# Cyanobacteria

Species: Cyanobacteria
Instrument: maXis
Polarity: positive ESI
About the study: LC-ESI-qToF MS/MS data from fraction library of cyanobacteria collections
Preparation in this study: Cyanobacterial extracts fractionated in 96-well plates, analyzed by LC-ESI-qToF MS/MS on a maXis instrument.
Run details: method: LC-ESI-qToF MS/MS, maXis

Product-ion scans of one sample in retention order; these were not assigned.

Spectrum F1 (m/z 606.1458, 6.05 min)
#M/Z, INTENSITY
139.113, 175
158.986, 169
212.164, 178
226.949, 204
246.180, 211
247.173, 190
268.964, 157
274.212, 151
302.209, 922
303.209, 211
330.201, 610
331.214, 326
362.230, 854
362.279, 172
363.235, 219
390.223, 999
391.232, 311
473.038, 166
502.853, 154
547.225, 201
548.216, 311
602.719, 154

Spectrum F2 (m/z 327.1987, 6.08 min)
#M/Z, INTENSITY
121.100, 451
127.090, 633
155.083, 451
157.102, 475
171.007, 670
171.035, 694
175.950, 487
204.031, 706
218.125, 731
246.128, 682
250.216, 463
267.263, 439
285.272, 512
286.322, 487
325.136, 548
325.161, 500
325.197, 548
325.268, 585
327.194, 999

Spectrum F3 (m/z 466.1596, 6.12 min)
#M/Z, INTENSITY
114.066, 408
135.010, 443
161.129, 443
168.133, 365
177.116, 365
179.103, 408
215.043, 391
262.915, 391
276.894, 408
283.172, 408
315.123, 382
321.094, 434
321.133, 391
330.932, 426
356.094, 599
359.026, 382
400.029, 400
427.204, 765
463.272, 999
463.781, 443
464.274, 773
464.335, 391

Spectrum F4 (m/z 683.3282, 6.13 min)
#M/Z, INTENSITY
175.125, 603
215.102, 635
289.134, 650
316.963, 698
345.113, 650
390.887, 444
510.959, 999
549.268, 603
591.771, 650
598.733, 555
604.821, 571
609.018, 666
619.167, 555
623.140, 571
679.493, 396

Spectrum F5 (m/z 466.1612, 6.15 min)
#M/Z, INTENSITY
167.102, 842
209.013, 719
234.138, 614
351.859, 754
381.128, 614
396.934, 614
397.224, 614
416.235, 999
423.203, 631
423.239, 631
463.273, 614
463.306, 999
463.770, 789
464.232, 842

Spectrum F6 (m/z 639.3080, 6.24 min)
#M/Z, INTENSITY
158.017, 451
159.124, 500
186.087, 536
262.993, 524
288.924, 438
324.856, 609
359.192, 463
361.239, 500
365.134, 451
410.156, 743
415.388, 536
436.859, 463
457.172, 597
498.872, 426
517.743, 438
549.623, 475
553.291, 999
555.302, 475
575.789, 487
593.331, 426
621.374, 451
635.317, 463

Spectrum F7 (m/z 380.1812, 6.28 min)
#M/Z, INTENSITY
185.083, 42
227.002, 46
266.955, 62
301.140, 999
302.145, 231
302.682, 42

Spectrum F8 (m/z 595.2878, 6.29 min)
#M/Z, INTENSITY
56.998, 175
156.080, 168
200.105, 139
213.148, 168
233.196, 149
284.051, 160
301.142, 208
302.154, 153
317.115, 999
318.118, 459
318.229, 179
319.114, 186
320.238, 175
337.262, 157
343.902, 204
416.927, 226
427.008, 160
461.058, 153
469.229, 190
509.263, 215
548.351, 142
563.303, 146

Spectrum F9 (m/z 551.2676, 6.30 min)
#M/Z, INTENSITY
161.994, 511
181.844, 454
223.150, 602
226.951, 522
261.044, 647
271.035, 477
271.235, 454
281.951, 545
288.917, 999
301.134, 545
302.157, 545
328.851, 477
355.979, 579
357.144, 477
358.699, 556
410.830, 556
432.267, 511
465.238, 931
509.046, 647
529.493, 488
533.254, 500
549.176, 454

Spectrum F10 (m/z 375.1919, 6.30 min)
#M/Z, INTENSITY
222.993, 61
262.842, 74
281.237, 55
301.141, 999
302.265, 70
307.145, 95
311.040, 68
327.164, 61
351.853, 55
356.287, 59
359.257, 82

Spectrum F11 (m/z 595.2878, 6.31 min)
#M/Z, INTENSITY
128.959, 232
158.017, 180
171.061, 175
172.068, 215
223.028, 180
262.103, 193
269.004, 197
301.140, 394
316.188, 197
317.038, 184
317.113, 999
317.166, 188
318.116, 298
319.117, 184
320.271, 246
321.183, 250
396.151, 184
439.261, 180
463.269, 285
469.237, 215
524.194, 223
583.378, 206

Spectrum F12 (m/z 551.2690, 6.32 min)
#M/Z, INTENSITY
185.073, 482
186.084, 505
187.087, 564
188.076, 670
199.096, 564
200.100, 929
206.095, 600
207.033, 482
226.966, 470
243.144, 435
270.105, 552
271.076, 705
272.091, 517
277.117, 600
371.234, 634
428.893, 470
463.209, 447
465.245, 999
467.180, 458
481.255, 494
483.095, 470
487.102, 505

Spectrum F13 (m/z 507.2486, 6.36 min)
#M/Z, INTENSITY
105.071, 637
109.105, 623
165.094, 651
179.071, 796
201.106, 608
227.085, 695
227.124, 767
230.122, 695
243.125, 825
288.934, 579
302.905, 738
332.955, 623
337.126, 637
345.402, 999
351.158, 724
361.213, 724
389.033, 666
417.243, 811
431.163, 623
449.246, 666
467.799, 637
504.281, 724

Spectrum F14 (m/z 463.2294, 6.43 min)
#M/Z, INTENSITY
107.085, 785
120.991, 628
135.080, 642
170.092, 571
172.067, 614
177.087, 571
199.098, 699
199.171, 557
215.093, 599
220.935, 599
248.924, 585
265.176, 999
283.906, 756
327.939, 914
337.165, 571
371.179, 756
377.194, 985
379.786, 614
398.459, 842
434.479, 571
444.240, 742
460.266, 599

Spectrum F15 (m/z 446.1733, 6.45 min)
#M/Z, INTENSITY
135.089, 565
151.090, 637
158.107, 550
180.143, 695
183.109, 565
198.955, 637
214.076, 550
220.140, 550
224.910, 579
228.142, 666
231.028, 811
264.920, 579
271.110, 565
271.923, 652
278.148, 738
278.191, 637
326.174, 550
330.096, 594
364.245, 637
388.013, 999
392.148, 811
443.309, 767

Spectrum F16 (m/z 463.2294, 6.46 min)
#M/Z, INTENSITY
66.896, 858
127.037, 640
147.085, 702
162.093, 702
171.059, 624
199.087, 656
215.058, 687
233.181, 999
250.180, 765
288.921, 718
289.225, 812
333.140, 687
337.160, 765
344.876, 749
365.225, 656
372.253, 874
377.192, 624
396.983, 687
420.187, 671
440.155, 718
446.146, 718
452.199, 656

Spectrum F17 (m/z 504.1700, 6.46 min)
#M/Z, INTENSITY
107.967, 681
171.064, 605
227.124, 863
243.134, 666
253.137, 818
253.859, 605
289.919, 605
291.231, 636
301.852, 878
329.973, 712
342.213, 560
360.199, 712
421.939, 605
446.250, 575
447.804, 530
478.865, 620
479.824, 651
484.745, 530
490.295, 999
502.396, 545

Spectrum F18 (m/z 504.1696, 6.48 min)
#M/Z, INTENSITY
156.948, 585
179.100, 614
197.152, 500
204.148, 557
229.069, 585
291.226, 528
332.955, 699
348.943, 614
350.882, 557
353.388, 913
359.211, 542
381.211, 757
438.195, 657
441.250, 599
443.234, 856
446.214, 557
485.344, 999
487.356, 585
500.278, 671
502.301, 685
502.379, 742

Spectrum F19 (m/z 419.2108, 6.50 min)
#M/Z, INTENSITY
142.061, 578
145.096, 631
154.064, 486
174.024, 526
181.053, 500
230.956, 631
235.155, 486
255.006, 591
281.935, 565
288.915, 473
289.930, 605
294.137, 486
301.898, 526
335.182, 500
336.258, 473
354.197, 513
374.061, 539
378.721, 539
378.829, 513
416.312, 999
417.147, 605
417.317, 710

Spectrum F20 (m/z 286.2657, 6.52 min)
#M/Z, INTENSITY
128.068, 458
132.044, 330
139.106, 403
139.894, 376
151.009, 476
162.971, 321
175.144, 357
183.032, 504
183.094, 431
207.133, 321
220.929, 641
221.231, 449
231.210, 394
245.149, 348
250.229, 467
265.932, 348
267.001, 357
268.264, 339
268.298, 321
279.072, 385
284.298, 330
284.332, 999

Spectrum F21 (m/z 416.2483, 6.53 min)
#M/Z, INTENSITY
121.063, 807
168.089, 788
181.104, 730
197.160, 826
207.116, 768
234.139, 807
271.150, 768
302.126, 845
307.124, 903
311.932, 711
336.929, 807
341.221, 999
356.877, 807
413.310, 922

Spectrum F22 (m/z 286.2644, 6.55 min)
#M/Z, INTENSITY
126.138, 742
144.096, 500
154.128, 570
191.179, 514
221.225, 528
247.269, 528
248.244, 999
259.198, 600
268.306, 500
284.255, 671
284.292, 899

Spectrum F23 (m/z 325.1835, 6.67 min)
#M/Z, INTENSITY
137.011, 430
141.120, 430
143.993, 403
168.967, 386
186.078, 333
189.038, 315
195.170, 351
212.887, 315
249.148, 403
280.910, 491
281.921, 342
285.277, 289
285.891, 368
286.318, 999
307.051, 351
318.898, 359
323.144, 465

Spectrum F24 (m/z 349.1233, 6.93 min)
#M/Z, INTENSITY
97.103, 434
151.097, 423
159.082, 587
174.904, 478
240.248, 434
261.086, 434
267.117, 532
270.318, 445
270.953, 423
281.895, 489
285.178, 380
289.155, 423
291.233, 423
309.204, 999
332.854, 445
346.242, 391
347.130, 489
347.265, 271

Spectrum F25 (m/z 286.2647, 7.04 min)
#M/Z, INTENSITY
111.116, 167
141.982, 291
155.175, 184
157.100, 167
158.961, 193
168.099, 223
169.203, 176
173.132, 163
182.157, 189
199.172, 193
207.970, 184
229.066, 154
243.131, 172
250.132, 180
250.154, 150
266.009, 176
266.254, 202
267.951, 150
268.303, 193
284.298, 399
284.332, 999

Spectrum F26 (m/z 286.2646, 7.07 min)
#M/Z, INTENSITY
170.996, 259
191.179, 241
198.223, 270
203.177, 235
212.994, 282
213.157, 235
220.936, 359
225.212, 223
232.216, 229
240.235, 264
242.244, 223
249.223, 235
251.228, 247
284.290, 412
284.329, 999

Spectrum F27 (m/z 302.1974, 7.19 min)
#M/Z, INTENSITY
148.115, 964
153.166, 809
162.971, 672
164.976, 689
172.094, 672
184.137, 603
193.151, 758
227.143, 620
246.232, 827
254.259, 741
279.022, 758
279.058, 723
282.249, 999
283.169, 637
285.078, 654
285.222, 706
300.206, 620

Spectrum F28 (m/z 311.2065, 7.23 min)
#M/Z, INTENSITY
121.100, 846
128.954, 807
138.005, 865
183.069, 692
210.949, 711
212.898, 826
213.814, 999
218.057, 672
228.892, 788
243.932, 692
250.834, 672
309.130, 519
309.204, 596
309.248, 846

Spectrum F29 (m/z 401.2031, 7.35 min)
#M/Z, INTENSITY
220.935, 153
250.132, 174
253.213, 167
256.049, 134
265.958, 142
267.957, 134
279.783, 174
283.259, 171
304.917, 145
321.242, 123
325.273, 171
399.228, 160
399.307, 999

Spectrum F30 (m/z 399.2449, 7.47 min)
#M/Z, INTENSITY
107.967, 284
155.089, 344
174.107, 450
175.035, 291
175.146, 298
197.160, 278
199.143, 278
229.129, 271
245.947, 331
259.218, 351
262.928, 417
279.248, 271
293.213, 298
318.976, 265
351.192, 278
351.276, 311
352.301, 265
361.288, 338
367.706, 278
379.293, 562
397.253, 999
397.312, 417

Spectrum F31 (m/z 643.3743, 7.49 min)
#M/Z, INTENSITY
107.969, 505
211.157, 658
220.938, 658
226.972, 529
270.989, 564
278.942, 529
284.947, 611
302.252, 517
303.283, 635
304.879, 446
350.872, 552
355.191, 623
365.123, 470
374.307, 505
473.161, 564
532.970, 505
583.879, 482
584.985, 446
627.437, 517
639.417, 670
640.415, 999
641.405, 505

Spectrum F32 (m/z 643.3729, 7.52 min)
#M/Z, INTENSITY
209.080, 547
226.953, 862
234.173, 575
242.920, 506
342.928, 643
358.876, 561
362.936, 602
365.135, 999
392.858, 561
442.309, 575
495.997, 752
506.866, 630
510.816, 602
520.955, 561
548.257, 657
557.979, 657
567.804, 602
576.716, 534
639.379, 972
641.144, 657
641.588, 520
643.363, 616

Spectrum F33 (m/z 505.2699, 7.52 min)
#M/Z, INTENSITY
112.056, 707
119.085, 845
127.037, 830
140.028, 661
156.077, 737
189.060, 661
199.096, 676
209.189, 569
232.113, 599
291.117, 845
298.171, 630
306.222, 692
344.275, 599
350.894, 676
359.230, 692
392.247, 615
419.251, 707
439.280, 676
449.284, 999
467.804, 569
500.256, 707
503.301, 584

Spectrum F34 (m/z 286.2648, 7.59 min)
#M/Z, INTENSITY
99.082, 639
141.961, 546
152.965, 559
207.133, 599
220.932, 519
227.146, 666
229.944, 599
233.212, 653
284.294, 799
284.327, 999

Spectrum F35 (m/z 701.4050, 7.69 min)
#M/Z, INTENSITY
158.964, 611
169.058, 641
217.115, 835
226.960, 984
265.957, 611
272.074, 641
283.155, 626
297.203, 656
298.952, 641
302.160, 671
430.163, 850
430.907, 999
473.117, 805
498.892, 954
517.109, 596
521.140, 656
534.684, 626
566.878, 596
622.327, 626
671.317, 641
687.277, 671
697.457, 656

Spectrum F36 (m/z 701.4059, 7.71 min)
#M/Z, INTENSITY
158.969, 409
182.131, 431
226.948, 999
288.931, 454
298.907, 454
306.208, 397
361.319, 397
362.919, 420
364.861, 477
365.020, 613
425.286, 397
451.400, 397
571.166, 454
586.314, 658
586.873, 397
595.214, 397
644.858, 443
659.296, 420
663.529, 477
670.684, 409
698.444, 590
701.409, 534

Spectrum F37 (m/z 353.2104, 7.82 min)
#M/Z, INTENSITY
107.981, 634
142.942, 999
172.993, 856
221.154, 730
226.957, 887
235.197, 682
242.961, 602
268.261, 586
276.157, 824
278.261, 666
281.083, 840
282.898, 730
288.918, 586
291.189, 650
293.186, 808
296.970, 698
310.906, 618
314.291, 682
318.170, 602
331.290, 714
338.354, 602
350.199, 761

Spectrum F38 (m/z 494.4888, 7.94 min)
#M/Z, INTENSITY
107.969, 725
158.962, 628
173.101, 741
206.919, 967
226.951, 660
270.309, 854
288.918, 741
292.930, 725
356.907, 693
359.211, 645
374.372, 805
400.907, 725
421.311, 660
436.149, 693
448.837, 660
463.780, 757
480.248, 709
491.151, 757
491.310, 918
492.306, 999
492.753, 693
492.895, 693

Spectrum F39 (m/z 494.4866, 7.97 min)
#M/Z, INTENSITY
197.974, 388
220.931, 363
226.953, 999
237.164, 454
244.854, 396
255.149, 330
283.169, 322
288.916, 718
292.923, 322
313.210, 495
349.271, 429
353.269, 338
354.280, 355
356.919, 438
410.152, 338
415.252, 380
424.897, 512
433.240, 471
463.283, 330
466.484, 429
491.298, 966
492.317, 479

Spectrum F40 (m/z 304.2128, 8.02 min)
#M/Z, INTENSITY
116.971, 765
143.140, 609
151.080, 609
199.158, 578
253.216, 999
266.065, 562
267.176, 687
272.157, 921
302.126, 562
302.150, 718

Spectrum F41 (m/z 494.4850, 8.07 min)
#M/Z, INTENSITY
109.033, 675
196.128, 621
214.088, 661
220.930, 567
226.948, 500
245.939, 607
269.295, 554
278.879, 607
285.341, 513
288.920, 999
289.189, 648
294.927, 500
304.254, 540
305.272, 621
307.195, 607
320.233, 729
434.211, 513
447.187, 500
451.278, 500
453.293, 796
491.253, 513
491.304, 567

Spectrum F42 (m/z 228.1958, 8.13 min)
#M/Z, INTENSITY
97.964, 309
98.961, 352
128.953, 374
142.992, 367
145.930, 388
147.095, 266
152.149, 309
154.047, 431
155.116, 417
158.967, 259
159.975, 381
160.955, 446
163.951, 309
182.096, 295
185.938, 338
186.958, 999
190.929, 323
195.062, 266
203.893, 331
204.966, 280
210.222, 352

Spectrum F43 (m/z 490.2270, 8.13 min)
#M/Z, INTENSITY
155.072, 607
223.148, 343
234.143, 999
235.146, 548
264.060, 431
264.727, 343
268.953, 489
288.914, 372
303.103, 500
332.899, 519
349.859, 352
365.147, 411
376.876, 382
377.302, 441
408.181, 500
408.856, 382
445.236, 382
450.323, 343
488.350, 362

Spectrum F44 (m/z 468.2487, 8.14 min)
#M/Z, INTENSITY
107.084, 60
129.099, 71
139.114, 105
147.121, 90
156.138, 261
157.101, 63
210.204, 74
211.149, 67
212.162, 103
230.899, 63
241.209, 66
259.209, 110
294.196, 128
295.183, 73
312.203, 68
414.335, 140
441.816, 110
450.313, 999
451.314, 319
452.313, 443
453.312, 90
466.532, 524

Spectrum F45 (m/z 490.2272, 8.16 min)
#M/Z, INTENSITY
133.979, 188
162.946, 204
170.082, 236
175.154, 210
184.886, 220
220.937, 301
234.147, 999
235.147, 494
285.193, 215
288.921, 392
307.851, 215
338.898, 215
367.035, 199
414.262, 199
418.876, 210
424.914, 290
470.378, 204
471.350, 210
486.422, 210
487.388, 252
488.349, 242
488.370, 236

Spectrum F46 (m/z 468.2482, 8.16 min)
#M/Z, INTENSITY
102.017, 109
132.097, 88
139.111, 109
144.087, 87
154.129, 123
156.137, 286
157.110, 87
168.140, 90
188.156, 92
278.242, 83
285.041, 76
294.205, 123
389.906, 78
414.340, 78
450.311, 999
451.037, 76
451.311, 611
452.312, 529
452.378, 76
453.318, 85
465.277, 83
466.533, 498

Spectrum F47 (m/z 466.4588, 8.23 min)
#M/Z, INTENSITY
111.047, 737
137.130, 655
149.096, 688
158.957, 574
185.073, 606
199.003, 590
228.272, 639
239.170, 622
242.288, 721
245.075, 688
259.940, 622
265.965, 672
279.974, 590
327.225, 606
332.960, 688
337.160, 590
344.010, 786
351.846, 574
353.221, 672
378.287, 574
381.138, 819
463.279, 999

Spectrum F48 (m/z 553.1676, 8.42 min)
#M/Z, INTENSITY
226.955, 350
239.154, 274
269.240, 248
276.187, 293
286.859, 286
288.918, 248
303.068, 318
321.263, 286
329.129, 293
360.137, 312
419.184, 579
420.193, 280
463.313, 299
484.996, 267
507.750, 280
508.755, 433
509.988, 280
515.890, 261
523.817, 255
533.710, 267
550.642, 255
551.353, 999

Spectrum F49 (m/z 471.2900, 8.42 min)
#M/Z, INTENSITY
193.116, 928
200.953, 910
220.938, 892
265.955, 999
331.930, 678
334.312, 660
347.173, 660
398.182, 731
427.807, 642
467.525, 678
469.351, 749
469.394, 660
469.542, 713

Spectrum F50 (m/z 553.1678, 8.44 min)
#M/Z, INTENSITY
111.081, 425
123.080, 298
218.073, 248
347.890, 291
383.243, 255
401.940, 312
403.134, 326
414.862, 276
419.182, 439
500.075, 361
507.409, 248
518.121, 284
519.326, 298
533.609, 319
537.958, 298
549.387, 269
550.339, 468
550.666, 368
551.256, 439
551.353, 999

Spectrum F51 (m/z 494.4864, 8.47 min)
#M/Z, INTENSITY
218.840, 494
226.950, 358
227.957, 421
242.289, 452
268.966, 452
270.318, 600
271.324, 410
288.914, 999
321.084, 515
393.218, 389
401.214, 431
415.300, 421
424.906, 400
426.885, 379
437.297, 463
478.436, 431
490.676, 484
491.302, 442
491.340, 379
492.302, 494

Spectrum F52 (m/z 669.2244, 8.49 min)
#M/Z, INTENSITY
132.986, 279
175.022, 250
181.025, 999
189.031, 341
190.042, 230
200.032, 245
241.203, 398
257.057, 360
258.063, 245
283.111, 605
284.112, 346
313.117, 787
314.117, 351
327.136, 230
355.225, 269
369.183, 922
370.187, 581
383.197, 274
511.753, 264
557.203, 946
629.818, 230
667.401, 787

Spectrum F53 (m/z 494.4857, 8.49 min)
#M/Z, INTENSITY
155.072, 434
158.962, 319
226.951, 999
242.285, 516
288.921, 516
297.015, 581
347.043, 303
409.154, 336
426.318, 319
463.270, 287
471.263, 369
491.955, 319
492.328, 352
492.463, 287
492.551, 467

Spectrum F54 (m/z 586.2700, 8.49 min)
#M/Z, INTENSITY
128.952, 203
190.088, 167
201.033, 181
225.153, 185
275.216, 194
276.192, 570
277.290, 222
278.202, 199
291.026, 194
301.173, 185
302.141, 203
304.189, 999
309.834, 222
311.184, 194
335.153, 176
349.175, 176
473.820, 181
494.819, 172
517.333, 267
549.065, 185
583.355, 222
584.383, 316

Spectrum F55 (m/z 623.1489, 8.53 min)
#M/Z, INTENSITY
54.059, 599
135.004, 517
161.117, 564
278.175, 576
298.914, 576
315.143, 764
325.123, 541
382.199, 576
420.932, 588
433.224, 564
448.189, 552
451.202, 599
456.204, 564
474.236, 576
506.231, 552
517.247, 552
518.183, 564
529.211, 611
531.194, 999
545.208, 811
548.231, 658
573.203, 905

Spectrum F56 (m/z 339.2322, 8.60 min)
#M/Z, INTENSITY
109.101, 487
132.076, 666
133.084, 551
159.117, 500
167.141, 705
168.102, 448
169.014, 461
221.225, 679
257.973, 512
263.168, 512
296.086, 576
298.209, 615
301.141, 999
315.743, 641
317.308, 679
321.241, 474
324.172, 576
337.104, 679
337.321, 589

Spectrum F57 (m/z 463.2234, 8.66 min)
#M/Z, INTENSITY
129.989, 691
242.301, 543
249.148, 632
259.920, 558
308.847, 779
328.313, 558
334.996, 558
351.853, 602
351.887, 632
393.202, 779
395.158, 529
423.262, 632
452.335, 999
460.157, 735
461.361, 588

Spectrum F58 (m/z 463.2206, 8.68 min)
#M/Z, INTENSITY
121.068, 654
164.073, 930
226.946, 913
264.875, 603
297.207, 827
298.795, 689
333.076, 758
336.857, 603
356.073, 827
385.346, 603
407.204, 603
455.269, 654
460.260, 999
460.781, 982
461.282, 999
461.355, 568

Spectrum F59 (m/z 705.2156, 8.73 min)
#M/Z, INTENSITY
132.988, 472
226.879, 564
226.951, 916
271.078, 425
294.926, 342
294.950, 481
300.903, 462
320.895, 379
349.178, 518
362.924, 703
366.913, 462
393.218, 481
404.918, 444
407.103, 379
430.912, 999
511.230, 398
566.897, 481
579.363, 407
621.219, 509
637.698, 416
677.286, 564
701.397, 518

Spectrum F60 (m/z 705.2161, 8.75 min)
#M/Z, INTENSITY
173.074, 394
215.146, 303
222.191, 381
226.950, 394
240.091, 285
259.952, 363
300.969, 285
327.200, 279
409.174, 654
413.108, 309
429.929, 297
430.908, 811
471.126, 351
498.897, 624
566.891, 654
621.239, 478
629.457, 309
677.296, 999
678.305, 303
684.352, 472
701.470, 394
702.489, 400
